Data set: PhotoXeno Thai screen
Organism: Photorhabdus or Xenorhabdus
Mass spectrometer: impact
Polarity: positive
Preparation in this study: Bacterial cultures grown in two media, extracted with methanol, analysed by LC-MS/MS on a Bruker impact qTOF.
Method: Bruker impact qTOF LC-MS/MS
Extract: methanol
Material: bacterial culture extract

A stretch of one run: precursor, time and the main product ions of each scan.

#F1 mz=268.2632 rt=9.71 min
268.262 | 100
154.984 | 8
154.940 | 9
152.055 | 13
146.057 | 8
138.962 | 8
136.931 | 11
126.969 | 9
116.973 | 8
115.051 | 8
106.002 | 7
105.068 | 10
103.031 | 7
100.969 | 8

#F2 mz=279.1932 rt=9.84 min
279.193 | 19
277.170 | 20
276.160 | 97
261.133 | 20
260.127 | 47
221.094 | 32
220.089 | 75
205.100 | 20
203.085 | 40
202.077 | 28
192.092 | 100
191.085 | 56
136.930 | 27
105.069 | 46

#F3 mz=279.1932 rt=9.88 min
276.159 | 38
260.128 | 11
221.089 | 19
220.088 | 100
205.101 | 19
204.093 | 26
203.086 | 16
202.122 | 13
202.078 | 24
193.096 | 29
192.093 | 95
191.085 | 30
118.919 | 10
105.069 | 45

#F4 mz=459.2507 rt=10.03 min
420.221 | 21
419.216 | 100
402.212 | 4
401.207 | 11
339.252 | 5
300.260 | 3
299.257 | 24
195.004 | 17
176.994 | 4
164.009 | 5
145.995 | 12
136.931 | 4
120.966 | 15
95.084 | 4

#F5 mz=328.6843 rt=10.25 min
322.183 | 27
321.679 | 100
314.687 | 27
313.180 | 18
312.676 | 55
305.684 | 19
304.686 | 17
303.670 | 30
284.138 | 29
247.127 | 24
214.115 | 21
205.093 | 29
120.079 | 32
105.069 | 35

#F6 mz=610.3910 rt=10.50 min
610.394 | 100
608.375 | 22
582.399 | 5
580.429 | 4
521.217 | 5
502.056 | 6
460.232 | 4
365.140 | 5
343.216 | 10
325.205 | 15
307.192 | 9
292.088 | 6
216.988 | 6
189.136 | 4

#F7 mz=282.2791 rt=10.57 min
282.279 | 100
235.111 | 8
220.088 | 55
219.079 | 7
205.097 | 11
204.092 | 14
203.086 | 24
202.079 | 12
201.044 | 9
192.093 | 59
191.086 | 22
180.083 | 9
136.931 | 8
95.085 | 9

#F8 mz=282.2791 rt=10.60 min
282.279 | 100
235.111 | 7
231.087 | 4
220.089 | 34
205.101 | 6
204.094 | 11
203.084 | 11
202.078 | 5
193.097 | 4
192.093 | 33
191.086 | 14
180.079 | 5
131.001 | 5
115.055 | 4

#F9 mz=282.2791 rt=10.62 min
282.278 | 100
221.090 | 10
220.088 | 32
219.083 | 4
204.092 | 4
203.088 | 5
202.079 | 5
193.095 | 6
192.094 | 31
191.086 | 17
190.077 | 5
180.080 | 10
105.032 | 3
95.083 | 5

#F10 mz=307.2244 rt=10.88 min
307.225 | 100
305.160 | 6
304.201 | 10
227.062 | 6
213.006 | 6
183.093 | 6
175.032 | 6
173.045 | 7
154.988 | 6
136.928 | 12
118.920 | 7
106.963 | 6
105.068 | 15
95.013 | 9

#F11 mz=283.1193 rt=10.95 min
221.091 | 7
220.088 | 23
192.092 | 18
191.085 | 13
181.088 | 17
180.081 | 100
153.003 | 13
137.008 | 20
121.013 | 25
113.094 | 10
109.099 | 9
107.084 | 8
97.099 | 14
95.084 | 14

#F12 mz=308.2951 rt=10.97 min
308.296 | 100
306.220 | 8
242.090 | 6
197.026 | 6
187.007 | 7
175.031 | 6
171.022 | 7
161.096 | 8
131.000 | 8
122.094 | 7
112.075 | 6
107.084 | 6
105.071 | 10
98.058 | 7

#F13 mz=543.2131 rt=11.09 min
543.215 | 100
541.260 | 10
538.208 | 9
521.234 | 4
515.211 | 9
449.205 | 16
405.181 | 4
386.971 | 4
360.048 | 4
346.083 | 4
325.044 | 3
199.978 | 4
198.973 | 18
131.050 | 3

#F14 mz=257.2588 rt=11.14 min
257.258 | 100
201.239 | 12
200.236 | 30
183.091 | 16
168.078 | 13
167.073 | 40
165.125 | 7
156.081 | 6
155.051 | 7
136.929 | 8
129.068 | 8
119.954 | 15
117.957 | 10
97.989 | 7

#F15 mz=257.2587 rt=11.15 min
257.258 | 100
201.242 | 10
200.236 | 42
183.092 | 33
167.073 | 57
156.081 | 11
154.064 | 13
143.074 | 10
135.046 | 8
129.069 | 10
119.954 | 8
108.079 | 8
105.068 | 14
95.083 | 10

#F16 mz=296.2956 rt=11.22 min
296.295 | 100
279.230 | 10
276.889 | 4
225.997 | 4
211.942 | 4
211.095 | 3
131.048 | 4
117.958 | 10
115.963 | 8
107.085 | 3
107.051 | 4
103.051 | 3
97.101 | 5
95.083 | 6

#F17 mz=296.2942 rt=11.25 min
296.295 | 100
279.231 | 10
246.947 | 6
229.952 | 8
211.947 | 7
161.964 | 6
133.974 | 6
126.967 | 6
125.060 | 12
123.960 | 6
117.959 | 23
115.964 | 18
105.073 | 6
95.084 | 16

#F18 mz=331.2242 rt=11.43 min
331.224 | 100
329.083 | 21
328.295 | 20
298.092 | 16
278.823 | 20
261.911 | 17
250.171 | 18
211.142 | 17
206.083 | 16
183.091 | 17
164.985 | 22
119.084 | 28
100.070 | 21
95.085 | 15

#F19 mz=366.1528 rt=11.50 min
366.152 | 100
351.130 | 2
337.110 | 2
336.105 | 3
325.100 | 2
324.101 | 9
323.098 | 21
310.089 | 3
309.078 | 4
308.074 | 19
255.087 | 3
227.088 | 3
211.058 | 2
142.047 | 2

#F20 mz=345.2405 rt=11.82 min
345.240 | 100
342.309 | 8
342.273 | 17
341.289 | 11
341.266 | 40
324.195 | 9
320.127 | 18
305.166 | 10
283.111 | 10
239.104 | 8
195.125 | 11
175.035 | 10
155.081 | 8
142.155 | 8

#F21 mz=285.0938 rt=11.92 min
271.124 | 10
243.049 | 51
225.038 | 13
221.095 | 9
210.067 | 20
198.092 | 9
197.043 | 9
193.094 | 8
192.094 | 20
181.087 | 26
180.081 | 100
153.069 | 10
131.002 | 7
105.068 | 12

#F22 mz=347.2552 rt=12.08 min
347.256 | 100
305.105 | 9
285.169 | 9
267.094 | 8
265.068 | 13
261.867 | 11
257.032 | 11
197.925 | 11
190.008 | 11
183.999 | 10
181.133 | 9
177.917 | 10
149.131 | 10
120.079 | 9

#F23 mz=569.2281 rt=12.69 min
569.228 | 100
536.481 | 2
433.743 | 3
425.223 | 2
420.175 | 2
369.938 | 2
366.856 | 2
366.070 | 2
210.047 | 2
191.011 | 1
162.050 | 2
152.117 | 2
129.985 | 2
99.083 | 2

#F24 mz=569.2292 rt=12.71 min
569.228 | 100
525.198 | 4
509.311 | 2
504.317 | 3
345.114 | 3
317.203 | 2
290.085 | 2
284.120 | 3
226.954 | 2
222.933 | 2
191.182 | 2
175.034 | 4
158.964 | 7
122.078 | 4

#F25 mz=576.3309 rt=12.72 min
532.275 | 2
531.273 | 6
264.130 | 2
263.128 | 15
135.080 | 5
134.067 | 2
133.063 | 14
120.088 | 9
119.085 | 100
111.043 | 3

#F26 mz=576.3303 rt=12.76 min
532.277 | 3
531.273 | 7
397.201 | 5
264.130 | 3
263.129 | 15
135.080 | 5
133.064 | 13
120.088 | 11
119.085 | 100
111.043 | 2

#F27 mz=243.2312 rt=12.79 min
154.074 | 10
153.066 | 5
148.076 | 4
125.070 | 7
121.084 | 7
120.079 | 23
115.963 | 5
106.071 | 15
105.094 | 6
105.068 | 100
103.053 | 14
98.059 | 11
97.099 | 10
95.085 | 8

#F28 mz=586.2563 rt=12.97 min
586.258 | 100
502.202 | 3
477.219 | 2
476.216 | 13
475.213 | 44
474.206 | 19
459.213 | 6
458.211 | 20
447.214 | 3
446.211 | 5
444.191 | 2
443.187 | 3
432.197 | 3
388.170 | 9

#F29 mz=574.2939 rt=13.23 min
574.295 | 100
533.252 | 10
532.249 | 19
490.202 | 10
484.242 | 12
483.239 | 34
468.218 | 14
442.197 | 10
441.191 | 24
440.183 | 11
428.186 | 11
426.169 | 12
181.100 | 10
167.086 | 10

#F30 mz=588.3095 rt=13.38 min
588.311 | 100
547.265 | 7
546.264 | 18
498.260 | 13
497.255 | 28
484.247 | 12
482.234 | 15
455.207 | 28
454.200 | 18
442.201 | 16
440.183 | 13
413.157 | 9
181.101 | 16
167.085 | 13

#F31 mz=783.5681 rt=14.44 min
414.269 | 12
413.266 | 56
395.303 | 3
394.300 | 22
393.297 | 100
301.141 | 5

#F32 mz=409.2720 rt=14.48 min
407.359 | 4
407.237 | 3
406.347 | 12
319.150 | 5
302.143 | 12
301.140 | 100
253.200 | 4
189.160 | 3
189.016 | 47
184.889 | 9
175.032 | 4
171.130 | 3
171.005 | 29
135.005 | 6

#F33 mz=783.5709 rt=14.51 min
415.272 | 2
414.269 | 12
413.266 | 57
395.303 | 3
394.301 | 23
393.297 | 100
301.141 | 4
